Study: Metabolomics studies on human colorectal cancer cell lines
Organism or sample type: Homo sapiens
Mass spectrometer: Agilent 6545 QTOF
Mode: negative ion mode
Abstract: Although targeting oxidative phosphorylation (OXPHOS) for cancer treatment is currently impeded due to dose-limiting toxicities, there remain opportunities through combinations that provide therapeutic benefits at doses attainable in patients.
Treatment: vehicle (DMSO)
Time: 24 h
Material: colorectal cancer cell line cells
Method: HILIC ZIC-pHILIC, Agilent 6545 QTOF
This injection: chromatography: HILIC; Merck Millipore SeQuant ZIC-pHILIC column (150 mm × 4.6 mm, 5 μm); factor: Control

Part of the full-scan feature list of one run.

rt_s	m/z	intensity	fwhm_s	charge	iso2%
1044	88.052	1.8e4	21	-	-
1044	132.045	8.0e4	20	-	-
1044	1045.005	1.2e4	26	1	12
1046	271.003	1.5e4	20	1	-
1046	297.971	1.1e4	18	1	23
1050	375.949	1.1e4	17	-	-
1050	606.074	8.7e4	20	1	6
1050	628.055	1.3e4	21	-	-
1062	147.030	1.4e4	22	1	-
1064	214.048	1.7e4	20	-	-
1065	117.033	1.9e4	18	-	-
1065	117.019	3.7e4	18	1	-
1074	228.931	1.1e4	101	-	-
1078	294.903	1.3e4	95	-	-
1080	334.895	1.0e4	87	-	-
1081	104.048	3.6e4	21	1	-
1082	104.035	7.3e4	22	1	1
1092	122.982	1.1e4	87	-	-
1092	122.967	2.1e4	87	-	-
1095	188.939	1.4e4	102	-	-
1107	505.987	2.6e4	20	1	-
1109	506.012	1.3e4	7	-	-
1123	115.004	1.0e5	20	-	-
1123	89.025	2.4e4	20	-	-
1123	71.014	2.3e4	19	-	-
1124	133.014	6.6e5	16	1	1
1124	133.028	2.5e5	20	1	1
1125	115.016	5.3e4	20	1	-
1125	89.036	1.3e4	22	-	-
1125	71.024	1.2e4	20	-	-
1134	565.047	1.0e4	18	-	-
1159	232.943	2.3e4	70	-	-
1162	174.957	1.1e4	76	-	-
1163	136.951	1.1e4	70	-	-
1163	292.891	9.7e3	60	-	-
1163	172.973	7.3e4	75	-	-
1167	154.947	8.5e4	76	-	-
1167	154.962	4.4e4	76	-	-
1168	172.958	1.4e5	108	-	-
1168	232.924	4.6e4	71	-	-
1168	136.937	2.2e4	70	-	-
1169	155.947	1.0e4	72	-	-
1173	173.957	1.6e4	72	-	-
1177	161.045	1.6e4	23	1	-
1179	179.073	1.7e5	23	1	-
1180	179.056	3.4e5	24	1	-
1182	61.989	1.0e4	41	-	-
1208	154.062	1.1e4	162	-	-
1227	61.003	1.5e4	108	-	-
1228	249.027	3.6e5	18	-	-
1231	220.887	9.6e3	123	-	-
1232	60.994	3.1e4	108	-	-
1235	160.949	2.1e4	88	-	-
1237	236.861	1.5e4	74	-	-
1243	191.019	3.7e4	22	-	-
1243	191.037	2.0e4	22	-	-
1251	154.915	9.7e3	68	-	-
1263	116.959	1.3e4	96	-	-
1265	160.965	1.0e4	91	-	-
1273	249.022	4.4e5	47	-	-
1278	249.027	3.5e5	14	-	-
1308	249.027	3.7e5	14	-	-
1322	249.022	4.4e5	54	-	-
1365	352.076	1.2e4	119	-	-
1383	154.947	1.0e5	167	-	-
1386	136.937	2.7e4	156	-	-
1386	155.947	1.3e4	149	-	-
1387	172.958	1.9e5	161	-	-
1389	136.951	1.4e4	156	-	-
1390	172.973	9.1e4	162	-	-
1390	232.943	2.8e4	143	-	-
1391	154.962	5.5e4	167	-	-
1398	232.924	5.3e4	149	-	-
1398	292.891	1.6e4	122	-	-
1400	174.957	1.5e4	153	-	-
1404	173.957	2.2e4	151	-	-
1404	173.974	1.1e4	142	-	-
1434	249.003	4.4e5	26	-	-
1445	350.860	1.2e4	53	-	-
1447	272.882	6.6e4	66	-	-
1448	99.938	1.1e4	56	-	-
1453	117.929	1.4e4	53	-	-
1454	195.922	2.5e4	62	-	-
1455	116.929	1.2e5	56	-	-
1455	116.942	5.9e4	56	-	-
1456	195.905	5.1e4	60	-	-
1456	196.906	2.5e4	63	-	-
1456	99.926	2.0e4	61	-	-
1456	198.954	1.3e4	573	-	-
1456	192.927	9.5e3	56	-	-
1458	176.912	2.0e4	60	-	-
1458	192.911	1.9e4	61	-	-
1459	194.905	3.2e5	64	-	-
1459	194.922	1.6e5	60	-	-
1459	176.895	3.9e4	61	-	-
1460	272.903	3.3e4	61	-	-
1461	273.883	1.5e4	66	-	-
1488	198.958	9.9e3	16	-	-
1519	435.106	1.3e4	11	-	-
1535	435.106	1.2e4	6	-	-
1540	484.903	3.2e4	8	-	-
1543	198.959	9.6e3	5	-	-
1545	435.106	1.1e4	7	-	-
1547	198.954	1.2e4	22	-	-
1553	328.945	1.2e4	150	-	-
1554	328.924	2.4e4	156	-	-
1564	435.106	1.5e4	5	1	-
1566	198.959	1.1e4	7	-	-
1573	388.912	1.3e4	89	-	-
1576	198.954	1.1e4	8	-	-
1581	435.106	1.7e4	11	-	-
1581	198.959	1.0e4	9	-	-
1585	198.954	9.9e3	3	-	-
1590	484.903	5.0e4	11	-	-
1591	198.959	1.0e4	5	-	-
1593	588.853	1.2e4	117	-	-
1594	198.955	1.0e4	9	-	-
1608	435.106	1.9e4	9	-	-
1614	198.954	1.1e4	19	-	-
1617	388.890	2.6e4	162	-	-
1617	388.912	1.3e4	74	-	-
1625	198.958	9.7e3	7	-	-
1627	198.954	9.8e3	6	-	-
1636	435.083	3.8e4	196	-	-
1637	252.014	2.8e4	190	-	-
1641	406.901	2.6e5	179	-	-
1641	406.924	1.4e5	174	-	-
1643	484.904	5.4e4	23	-	-
1643	408.902	4.4e4	174	-	-
1643	466.868	1.5e4	143	-	-
1644	198.955	1.1e4	31	-	-
1644	436.087	9.8e3	142	-	-
1644	486.878	2.4e4	146	1	-
1644	252.034	1.5e4	191	-	-
1646	407.903	5.1e4	178	-	-
1648	562.857	2.9e4	126	-	-
1648	484.879	1.1e5	141	-	-
1650	435.106	1.9e4	30	-	-
1650	485.879	2.7e4	146	-	-
1664	237.143	2.4e4	97	1	-
1669	411.111	1.3e4	10	-	-
1671	411.089	2.4e4	70	1	14
1680	237.124	5.0e4	101	-	-
1687	239.139	1.8e4	134	-	-
1704	172.973	1.2e5	49	-	-
1704	156.946	9.8e3	31	-	-
1704	155.947	1.5e4	49	-	-
1708	172.958	2.4e5	49	-	-
1708	154.962	6.6e4	51	-	-
1708	173.957	2.7e4	46	-	-
1708	154.947	1.2e5	50	-	-
1711	156.946	9.8e3	23	-	-
1713	173.974	1.3e4	48	-	-
1713	136.937	3.1e4	47	-	-
1713	174.957	1.8e4	50	-	-
1719	136.951	1.6e4	47	-	-
1722	116.929	1.7e4	4	-	-
1722	293.175	1.2e4	9	-	-
1723	194.905	1.2e5	4	-	-
1723	406.901	7.4e4	4	1	16
1723	188.035	6.8e4	3	1	-
1723	144.045	6.3e4	4	1	-
1723	194.921	6.2e4	4	1	8
1723	272.882	4.3e4	4	1	-
1723	406.924	3.7e4	5	-	-
1723	188.051	3.3e4	3	-	-
1723	144.060	3.1e4	4	1	-
1723	170.997	2.3e4	4	-	-
1723	272.902	2.1e4	4	-	-
1723	195.905	2.1e4	3	-	-
1723	223.170	2.0e4	5	1	-
1723	288.974	1.9e4	5	-	-
1723	238.978	1.6e4	5	-	-
1723	267.159	1.5e4	5	1	-
1723	176.895	1.4e4	4	1	-
1723	130.992	1.3e4	5	-	-
1723	171.012	1.2e4	4	-	-
1723	467.138	1.1e4	4	1	-
1723	196.904	1.1e4	7	-	-
1723	240.160	1.0e4	4	-	-
1723	350.859	9.7e3	4	-	-
1723	484.877	4.4e4	5	1	24
1723	484.903	2.3e4	5	-	-
1723	230.986	2.1e4	4	-	-
1723	180.989	1.1e4	5	-	-
1723	338.971	1.1e4	4	-	-
1723	280.982	1.0e4	5	-	-
1723	388.890	9.6e3	5	-	-
1724	474.842	2.2e5	4	1	24
1724	474.866	1.2e5	6	1	-
1724	414.876	1.2e5	4	1	21
1724	473.846	4.9e4	4	-	-
1724	413.879	2.9e4	5	-	-
1724	440.894	2.6e4	5	-	-
1724	562.858	2.3e4	5	1	30
1724	588.849	2.3e4	5	1	33
1724	570.834	2.1e4	4	1	32
1724	415.897	1.9e4	4	-	-
1724	455.835	1.4e4	5	-	-
1724	430.858	1.3e4	4	-	-
1724	318.887	1.1e4	5	1	-
1725	94.981	3.3e5	6	-	-
1725	336.898	2.6e5	4	1	16
1725	396.863	2.3e5	4	1	20
1725	94.993	1.7e5	5	-	-
1725	336.920	1.4e5	4	-	-
1725	396.885	1.2e5	4	1	-
1725	232.924	1.2e5	5	-	-
1725	518.851	9.9e4	4	1	27
1725	76.970	6.4e4	5	-	-
1725	335.900	6.4e4	4	-	-
1725	440.871	6.1e4	5	1	21
1725	578.816	6.0e4	4	1	31
1725	456.829	6.0e4	4	1	26
1725	232.943	5.8e4	5	-	-
1725	395.867	5.2e4	4	-	-
1725	534.810	4.9e4	4	1	34
1725	258.921	4.9e4	5	1	12
1725	596.827	4.8e4	4	1	34
1725	517.853	4.6e4	4	-	-
1725	500.838	4.4e4	5	1	25
1725	352.858	4.0e4	5	-	-
1725	700.800	3.3e4	4	1	32
1725	76.981	3.3e4	5	-	-
1725	337.918	3.1e4	4	-	-
1725	335.921	3.0e4	4	-	-
1725	577.819	2.9e4	4	-	-
1725	456.853	2.9e4	5	-	-
1725	674.805	2.9e4	4	1	41
1725	413.877	2.8e4	5	-	-
1725	552.820	2.8e4	4	1	31
1725	439.875	2.7e4	5	-	-
1725	395.889	2.6e4	4	-	-
1725	412.825	2.6e4	4	-	-
1725	430.834	2.6e4	4	1	25
1725	622.823	2.5e4	5	1	34
1725	258.940	2.5e4	5	-	-
1725	492.854	2.4e4	4	1	27
1725	595.829	2.3e4	4	-	-
1725	656.793	2.0e4	4	1	39
1725	95.981	2.0e4	5	-	-
1725	499.842	2.0e4	5	-	-
1725	699.803	2.0e4	5	-	-
1725	96.976	1.8e4	15	-	-
1725	274.881	1.8e4	4	1	-
1725	778.777	1.7e4	4	1	42
1725	621.824	1.6e4	4	-	-
1725	638.782	1.4e4	4	1	46
1725	510.869	1.4e4	4	1	32
1725	682.790	1.4e4	4	1	37
1725	413.900	1.4e4	3	-	-
1725	234.924	1.4e4	5	-	-
1725	544.845	1.3e4	5	1	24
1725	198.970	1.3e4	14	-	-
1725	673.807	1.3e4	4	-	-
1725	666.826	1.3e4	5	1	38
1725	257.924	1.3e4	5	-	-
1725	533.813	1.2e4	5	-	-
1725	640.830	1.2e4	5	1	33
1725	777.780	1.2e4	4	-	-
1725	752.785	1.1e4	4	1	43
1725	692.817	1.1e4	4	1	42
1725	490.802	1.1e4	4	1	27
1725	353.857	1.1e4	5	-	-
1725	560.803	1.0e4	4	1	32
1725	648.817	1.0e4	5	1	37
1725	804.773	1.0e4	4	1	41
1725	77.970	9.9e3	5	-	-
1725	95.992	9.7e3	5	-	-
1725	882.749	9.5e3	4	1	49
1725	370.868	4.2e4	5	1	21
1725	198.954	2.7e4	14	1	-
1725	370.889	2.0e4	5	1	-
1725	380.904	1.3e4	7	1	-
1726	292.890	1.2e5	5	1	17
1726	292.911	6.0e4	5	1	-
1726	310.903	5.2e4	5	1	17
1726	233.924	1.6e4	7	-	-
1726	115.921	1.4e4	7	-	-
1727	434.099	1.2e4	140	-	-
1727	96.960	2.7e4	15	-	-
1727	135.945	2.6e4	22	-	-
1727	126.919	1.2e4	14	-	-
1727	137.940	1.0e4	24	-	-
1728	126.905	2.4e4	14	-	-
1728	242.961	1.0e4	28	-	-
1738	471.941	7.1e4	26	1	-
1740	135.959	1.2e4	20	-	-
1742	164.035	1.2e4	108	-	-
1743	526.041	3.5e4	53	-	-
1761	435.106	3.0e4	13	-	-
1766	248.975	1.3e7	140	-	-
1767	249.995	2.3e5	135	-	-
1769	249.976	4.1e5	135	-	-
1771	435.084	6.3e4	119	1	-
1771	498.953	2.6e4	59	-	-
1772	397.061	1.1e4	83	1	-
1772	155.989	1.0e4	28	-	-
1773	352.078	2.7e5	74	1	6
1773	353.100	3.0e4	66	-	-
1773	339.199	1.5e4	83	-	-
1773	527.042	1.2e4	51	-	-
1782	1170.976	9.8e3	133	-	-
1792	544.966	1.0e4	103	-	-
1805	86.000	1.0e4	78	-	-
1807	471.965	1.1e4	9	-	-
1815	417.096	2.0e4	7	-	-
1817	494.970	1.1e4	97	-	-
1818	223.170	1.4e4	4	-	-
1818	188.051	1.3e4	4	-	-
1818	560.874	1.0e4	108	-	-
1818	238.978	1.0e4	5	-	-
1818	267.160	9.7e3	5	-	-
1819	230.986	4.4e4	5	-	-
1819	188.035	2.6e4	4	1	-
1819	231.005	2.4e4	4	-	-
1819	180.989	2.2e4	4	-	-
1819	144.045	1.9e4	4	1	-
1819	538.960	1.9e4	4	-	-
1819	288.975	1.8e4	4	-	-
1819	338.972	1.8e4	4	-	-
1819	388.969	1.8e4	4	-	-
1819	130.993	1.7e4	4	-	-
1819	488.963	1.6e4	4	1	-
1819	438.967	1.5e4	4	1	12
1819	294.982	1.4e4	4	-	-
1819	194.906	1.3e4	5	-	-
1819	244.985	1.3e4	5	-	-
1819	181.006	1.1e4	4	-	-
1819	588.957	1.1e4	4	-	-
1819	194.988	1.0e4	5	-	-
1819	638.954	9.6e3	5	-	-
1819	280.983	3.9e4	5	1	-
1819	344.978	3.3e4	5	1	-
1819	281.003	2.0e4	5	-	-
1819	330.980	1.9e4	15	1	-
1819	444.973	1.7e4	55	1	-
1819	344.999	1.6e4	5	-	-
1819	115.921	1.3e4	16	-	-
1819	126.919	1.2e4	37	-	-
1820	394.975	2.6e4	23	1	-
1820	126.905	2.4e4	33	-	-
1820	234.004	1.9e4	119	1	-
1820	394.997	1.3e4	21	-	-
1821	417.074	4.3e4	116	1	-
1821	325.184	2.7e4	34	1	9
1821	336.898	2.5e4	7	-	-
1821	526.042	2.4e4	8	1	-
1821	76.970	2.3e4	11	-	-
1821	337.905	2.2e4	75	-	-
1821	471.966	1.5e4	8	1	-
1821	325.205	1.5e4	11	1	-
1821	336.919	1.4e4	8	-	-
1821	526.067	1.3e4	9	1	16
1821	440.873	1.3e4	9	1	24
1821	172.958	1.1e4	7	-	-
1821	380.976	1.0e4	52	-	-
1821	94.981	1.3e5	11	-	-
1821	252.014	6.3e4	116	1	-
1821	311.168	3.0e4	10	1	8
1821	252.998	1.7e4	116	1	-
1821	311.188	1.5e4	22	1	-
1821	76.981	1.2e4	10	-	-
1821	297.153	9.9e3	27	1	-
1822	94.993	6.5e4	11	-	-
1822	252.034	3.2e4	116	-	-
1822	190.014	1.4e4	130	1	-
1822	337.926	1.1e4	69	-	-
1822	146.025	9.5e3	132	-	-
1823	1169.974	4.1e4	133	-	-
1823	234.023	1.2e4	119	-	-
1824	255.232	1.1e4	74	-	-
1824	283.264	1.1e4	90	-	-
1846	164.984	1.0e4	34	-	-
1848	827.988	1.5e4	135	-	-
1849	981.995	9.1e5	94	-	-
1849	982.043	3.8e5	16	-	-
1855	982.999	1.6e5	134	-	-
1859	805.987	9.6e4	137	-	-
1860	120.042	9.8e3	129	-	-
